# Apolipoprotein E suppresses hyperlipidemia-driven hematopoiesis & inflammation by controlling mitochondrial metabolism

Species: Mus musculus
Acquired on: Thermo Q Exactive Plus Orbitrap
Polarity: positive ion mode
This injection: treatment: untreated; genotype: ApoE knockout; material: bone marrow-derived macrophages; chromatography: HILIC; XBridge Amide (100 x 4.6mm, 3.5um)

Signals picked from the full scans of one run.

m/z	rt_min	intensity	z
758.0984	5.83	9.9e4	-
730.7078	5.83	9.7e4	-
693.5357	5.83	9.6e4	-
774.7308	5.83	9.5e4	-
780.2349	5.83	9.5e4	-
708.5688	5.83	9.3e4	-
719.4511	5.83	9.2e4	3
741.5881	5.83	9.2e4	-
686.0975	5.83	9.2e4	3
632.0660	5.83	9.1e4	-
622.0604	5.83	9.0e4	-
663.5200	5.83	8.9e4	-
763.4742	5.83	8.2e4	-
749.3559	5.83	8.1e4	-
715.3375	5.83	7.1e4	-
774.4804	5.83	6.6e4	-
730.8343	5.83	5.6e4	-
208.0750	5.83	5.4e4	-
654.2130	5.86	4.1e5	-
671.8243	5.86	3.5e5	-
680.4281	5.86	3.4e5	3
654.1127	5.86	3.3e5	-
676.1234	5.86	3.2e5	-
676.0239	5.86	2.7e5	-
693.8355	5.86	2.6e5	-
689.4339	5.86	2.6e5	-
667.2207	5.86	2.5e5	-
685.0301	5.86	2.5e5	-
671.9229	5.86	2.5e5	-
658.3151	5.86	2.4e5	2
680.6255	5.86	2.4e5	-
671.6222	5.86	2.4e5	-
676.2269	5.86	2.3e5	-
685.1294	5.86	2.3e5	-
662.7173	5.86	2.3e5	2
698.2382	5.86	2.2e5	-
672.0239	5.86	2.1e5	-
645.1074	5.86	2.1e5	2
689.5334	5.86	2.0e5	-
720.0049	5.86	2.0e5	-
